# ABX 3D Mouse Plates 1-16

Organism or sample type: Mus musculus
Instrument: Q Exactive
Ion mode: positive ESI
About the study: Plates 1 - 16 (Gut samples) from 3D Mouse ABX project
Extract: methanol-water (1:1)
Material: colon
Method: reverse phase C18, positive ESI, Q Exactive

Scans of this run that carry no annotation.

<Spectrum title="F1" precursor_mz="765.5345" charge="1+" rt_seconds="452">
<ions>
<pt mass_to_charge="86.097" int="11"/>
<pt mass_to_charge="124.865" int="6"/>
<pt mass_to_charge="137.918" int="5"/>
<pt mass_to_charge="176.994" int="7"/>
<pt mass_to_charge="188.117" int="6"/>
<pt mass_to_charge="228.224" int="7"/>
<pt mass_to_charge="765.532" int="100"/>
</ions>
</Spectrum>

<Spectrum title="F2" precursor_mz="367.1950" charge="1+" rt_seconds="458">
<ions>
<pt mass_to_charge="56.965" int="10"/>
<pt mass_to_charge="97.968" int="1"/>
<pt mass_to_charge="116.986" int="1"/>
<pt mass_to_charge="123.012" int="1"/>
<pt mass_to_charge="169.054" int="2"/>
<pt mass_to_charge="175.028" int="1"/>
<pt mass_to_charge="187.028" int="1"/>
<pt mass_to_charge="188.035" int="2"/>
<pt mass_to_charge="197.049" int="2"/>
<pt mass_to_charge="209.049" int="3"/>
<pt mass_to_charge="227.059" int="2"/>
<pt mass_to_charge="237.080" int="2"/>
<pt mass_to_charge="249.080" int="2"/>
<pt mass_to_charge="367.195" int="100"/>
</ions>
</Spectrum>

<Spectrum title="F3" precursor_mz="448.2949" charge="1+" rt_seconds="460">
<ions>
<pt mass_to_charge="98.984" int="35"/>
<pt mass_to_charge="155.011" int="72"/>
<pt mass_to_charge="168.958" int="11"/>
<pt mass_to_charge="183.042" int="100"/>
<pt mass_to_charge="186.968" int="38"/>
<pt mass_to_charge="204.978" int="7"/>
<pt mass_to_charge="208.973" int="4"/>
<pt mass_to_charge="217.060" int="5"/>
<pt mass_to_charge="233.171" int="5"/>
<pt mass_to_charge="268.767" int="5"/>
<pt mass_to_charge="299.234" int="30"/>
<pt mass_to_charge="412.835" int="5"/>
<pt mass_to_charge="448.297" int="56"/>
</ions>
</Spectrum>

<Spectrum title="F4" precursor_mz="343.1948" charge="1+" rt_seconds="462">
<ions>
<pt mass_to_charge="56.965" int="8"/>
<pt mass_to_charge="57.070" int="1"/>
<pt mass_to_charge="71.952" int="1"/>
<pt mass_to_charge="123.012" int="1"/>
<pt mass_to_charge="141.022" int="1"/>
<pt mass_to_charge="171.034" int="1"/>
<pt mass_to_charge="183.034" int="1"/>
<pt mass_to_charge="184.041" int="1"/>
<pt mass_to_charge="189.044" int="1"/>
<pt mass_to_charge="197.048" int="1"/>
<pt mass_to_charge="201.045" int="1"/>
<pt mass_to_charge="211.064" int="3"/>
<pt mass_to_charge="223.064" int="1"/>
<pt mass_to_charge="343.195" int="100"/>
</ions>
</Spectrum>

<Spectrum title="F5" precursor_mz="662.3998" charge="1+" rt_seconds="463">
<ions>
<pt mass_to_charge="55.935" int="18"/>
<pt mass_to_charge="72.937" int="5"/>
<pt mass_to_charge="90.948" int="8"/>
<pt mass_to_charge="146.974" int="5"/>
<pt mass_to_charge="165.971" int="17"/>
<pt mass_to_charge="179.987" int="5"/>
<pt mass_to_charge="183.983" int="16"/>
<pt mass_to_charge="194.003" int="4"/>
<pt mass_to_charge="239.034" int="7"/>
<pt mass_to_charge="340.150" int="6"/>
<pt mass_to_charge="358.158" int="29"/>
<pt mass_to_charge="359.168" int="100"/>
<pt mass_to_charge="360.171" int="15"/>
<pt mass_to_charge="541.419" int="5"/>
</ions>
</Spectrum>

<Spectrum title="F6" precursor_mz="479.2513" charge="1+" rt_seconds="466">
<ions>
<pt mass_to_charge="62.982" int="34"/>
<pt mass_to_charge="91.929" int="2"/>
<pt mass_to_charge="124.938" int="15"/>
<pt mass_to_charge="125.945" int="2"/>
<pt mass_to_charge="156.964" int="31"/>
<pt mass_to_charge="187.945" int="2"/>
<pt mass_to_charge="196.995" int="8"/>
<pt mass_to_charge="297.220" int="2"/>
<pt mass_to_charge="395.111" int="2"/>
<pt mass_to_charge="447.225" int="78"/>
<pt mass_to_charge="448.226" int="4"/>
<pt mass_to_charge="479.251" int="100"/>
</ions>
</Spectrum>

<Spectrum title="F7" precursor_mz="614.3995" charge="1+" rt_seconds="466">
<ions>
<pt mass_to_charge="55.935" int="11"/>
<pt mass_to_charge="72.938" int="9"/>
<pt mass_to_charge="90.948" int="5"/>
<pt mass_to_charge="104.107" int="22"/>
<pt mass_to_charge="151.977" int="5"/>
<pt mass_to_charge="165.972" int="5"/>
<pt mass_to_charge="275.073" int="14"/>
<pt mass_to_charge="277.089" int="15"/>
<pt mass_to_charge="278.097" int="12"/>
<pt mass_to_charge="295.098" int="10"/>
<pt mass_to_charge="332.142" int="17"/>
<pt mass_to_charge="334.159" int="100"/>
<pt mass_to_charge="335.165" int="14"/>
<pt mass_to_charge="487.279" int="5"/>
</ions>
</Spectrum>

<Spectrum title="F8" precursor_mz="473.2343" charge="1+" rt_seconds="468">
<ions>
<pt mass_to_charge="90.977" int="22"/>
<pt mass_to_charge="107.090" int="6"/>
<pt mass_to_charge="110.916" int="6"/>
<pt mass_to_charge="137.000" int="7"/>
<pt mass_to_charge="155.011" int="30"/>
<pt mass_to_charge="168.958" int="14"/>
<pt mass_to_charge="186.968" int="100"/>
<pt mass_to_charge="204.979" int="66"/>
<pt mass_to_charge="230.801" int="6"/>
<pt mass_to_charge="416.026" int="7"/>
<pt mass_to_charge="446.501" int="6"/>
<pt mass_to_charge="459.218" int="22"/>
<pt mass_to_charge="468.993" int="6"/>
<pt mass_to_charge="473.229" int="38"/>
</ions>
</Spectrum>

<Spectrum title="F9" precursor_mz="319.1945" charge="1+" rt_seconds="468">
<ions>
<pt mass_to_charge="51.040" int="4"/>
<pt mass_to_charge="56.965" int="24"/>
<pt mass_to_charge="58.900" int="4"/>
<pt mass_to_charge="110.089" int="5"/>
<pt mass_to_charge="191.109" int="5"/>
<pt mass_to_charge="319.195" int="100"/>
</ions>
</Spectrum>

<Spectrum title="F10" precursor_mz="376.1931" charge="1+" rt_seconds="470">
<ions>
<pt mass_to_charge="55.935" int="3"/>
<pt mass_to_charge="63.038" int="2"/>
<pt mass_to_charge="72.938" int="3"/>
<pt mass_to_charge="98.860" int="3"/>
<pt mass_to_charge="255.067" int="4"/>
<pt mass_to_charge="279.101" int="3"/>
<pt mass_to_charge="331.135" int="4"/>
<pt mass_to_charge="332.142" int="3"/>
<pt mass_to_charge="333.151" int="25"/>
<pt mass_to_charge="334.159" int="28"/>
<pt mass_to_charge="335.167" int="100"/>
<pt mass_to_charge="336.170" int="12"/>
<pt mass_to_charge="347.807" int="3"/>
<pt mass_to_charge="353.176" int="5"/>
</ions>
</Spectrum>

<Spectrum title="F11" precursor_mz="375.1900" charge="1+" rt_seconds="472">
<ions>
<pt mass_to_charge="55.935" int="7"/>
<pt mass_to_charge="73.065" int="5"/>
<pt mass_to_charge="151.977" int="9"/>
<pt mass_to_charge="207.886" int="6"/>
<pt mass_to_charge="270.927" int="6"/>
<pt mass_to_charge="275.072" int="23"/>
<pt mass_to_charge="277.089" int="10"/>
<pt mass_to_charge="295.100" int="8"/>
<pt mass_to_charge="333.150" int="11"/>
<pt mass_to_charge="334.159" int="100"/>
<pt mass_to_charge="335.167" int="87"/>
</ions>
</Spectrum>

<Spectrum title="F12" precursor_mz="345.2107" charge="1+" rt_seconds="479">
<ions>
<pt mass_to_charge="51.972" int="2"/>
<pt mass_to_charge="56.965" int="5"/>
<pt mass_to_charge="105.012" int="2"/>
<pt mass_to_charge="120.091" int="3"/>
<pt mass_to_charge="214.034" int="2"/>
<pt mass_to_charge="226.016" int="3"/>
<pt mass_to_charge="345.211" int="100"/>
</ions>
</Spectrum>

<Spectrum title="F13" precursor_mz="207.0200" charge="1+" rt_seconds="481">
<ions>
<pt mass_to_charge="113.964" int="2"/>
<pt mass_to_charge="115.964" int="100"/>
<pt mass_to_charge="116.972" int="8"/>
<pt mass_to_charge="133.975" int="43"/>
<pt mass_to_charge="156.991" int="7"/>
<pt mass_to_charge="165.991" int="7"/>
<pt mass_to_charge="184.002" int="15"/>
</ions>
</Spectrum>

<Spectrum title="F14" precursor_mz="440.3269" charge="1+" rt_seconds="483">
<ions>
<pt mass_to_charge="57.070" int="5"/>
<pt mass_to_charge="58.924" int="3"/>
<pt mass_to_charge="68.924" int="5"/>
<pt mass_to_charge="158.034" int="17"/>
<pt mass_to_charge="158.137" int="5"/>
<pt mass_to_charge="305.281" int="6"/>
<pt mass_to_charge="440.326" int="100"/>
</ions>
</Spectrum>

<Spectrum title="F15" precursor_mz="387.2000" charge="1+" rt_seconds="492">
<ions>
<pt mass_to_charge="90.948" int="6"/>
<pt mass_to_charge="104.858" int="3"/>
<pt mass_to_charge="106.032" int="3"/>
<pt mass_to_charge="117.147" int="3"/>
<pt mass_to_charge="119.084" int="3"/>
<pt mass_to_charge="126.983" int="4"/>
<pt mass_to_charge="139.880" int="3"/>
<pt mass_to_charge="165.001" int="4"/>
<pt mass_to_charge="165.971" int="4"/>
<pt mass_to_charge="255.068" int="6"/>
<pt mass_to_charge="259.754" int="3"/>
<pt mass_to_charge="383.168" int="5"/>
<pt mass_to_charge="385.182" int="15"/>
<pt mass_to_charge="387.199" int="100"/>
</ions>
</Spectrum>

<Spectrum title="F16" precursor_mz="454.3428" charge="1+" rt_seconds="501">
<ions>
<pt mass_to_charge="54.951" int="4"/>
<pt mass_to_charge="172.049" int="8"/>
<pt mass_to_charge="240.970" int="6"/>
<pt mass_to_charge="421.208" int="11"/>
<pt mass_to_charge="422.213" int="11"/>
<pt mass_to_charge="442.817" int="6"/>
<pt mass_to_charge="454.343" int="100"/>
</ions>
</Spectrum>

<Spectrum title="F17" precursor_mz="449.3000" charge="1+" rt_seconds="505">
<ions>
<pt mass_to_charge="57.034" int="6"/>
<pt mass_to_charge="98.984" int="29"/>
<pt mass_to_charge="155.011" int="76"/>
<pt mass_to_charge="183.042" int="100"/>
<pt mass_to_charge="224.259" int="5"/>
<pt mass_to_charge="367.828" int="7"/>
</ions>
</Spectrum>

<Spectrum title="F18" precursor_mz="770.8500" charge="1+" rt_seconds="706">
<ions>
<pt mass_to_charge="90.977" int="44"/>
<pt mass_to_charge="158.964" int="58"/>
<pt mass_to_charge="226.952" int="100"/>
<pt mass_to_charge="294.939" int="2"/>
<pt mass_to_charge="362.927" int="17"/>
<pt mass_to_charge="430.915" int="7"/>
</ions>
</Spectrum>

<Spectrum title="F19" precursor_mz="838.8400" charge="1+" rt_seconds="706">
<ions>
<pt mass_to_charge="90.977" int="43"/>
<pt mass_to_charge="158.964" int="53"/>
<pt mass_to_charge="226.952" int="100"/>
<pt mass_to_charge="294.939" int="4"/>
<pt mass_to_charge="362.927" int="16"/>
<pt mass_to_charge="430.916" int="10"/>
</ions>
</Spectrum>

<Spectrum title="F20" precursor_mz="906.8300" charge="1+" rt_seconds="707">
<ions>
<pt mass_to_charge="90.977" int="42"/>
<pt mass_to_charge="158.964" int="50"/>
<pt mass_to_charge="226.952" int="100"/>
<pt mass_to_charge="294.938" int="3"/>
<pt mass_to_charge="362.927" int="18"/>
<pt mass_to_charge="430.914" int="14"/>
</ions>
</Spectrum>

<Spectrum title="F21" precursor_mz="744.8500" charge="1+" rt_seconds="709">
<ions>
<pt mass_to_charge="64.978" int="45"/>
<pt mass_to_charge="90.977" int="2"/>
<pt mass_to_charge="151.829" int="2"/>
<pt mass_to_charge="158.965" int="2"/>
<pt mass_to_charge="200.952" int="100"/>
<pt mass_to_charge="336.927" int="29"/>
<pt mass_to_charge="404.914" int="10"/>
</ions>
</Spectrum>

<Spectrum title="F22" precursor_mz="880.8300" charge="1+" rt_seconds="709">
<ions>
<pt mass_to_charge="64.978" int="39"/>
<pt mass_to_charge="90.977" int="25"/>
<pt mass_to_charge="112.019" int="4"/>
<pt mass_to_charge="112.027" int="3"/>
<pt mass_to_charge="158.965" int="14"/>
<pt mass_to_charge="200.952" int="100"/>
<pt mass_to_charge="226.952" int="14"/>
<pt mass_to_charge="336.927" int="29"/>
<pt mass_to_charge="368.313" int="3"/>
<pt mass_to_charge="404.916" int="7"/>
<pt mass_to_charge="471.931" int="3"/>
<pt mass_to_charge="472.902" int="7"/>
<pt mass_to_charge="616.729" int="3"/>
<pt mass_to_charge="789.651" int="4"/>
</ions>
</Spectrum>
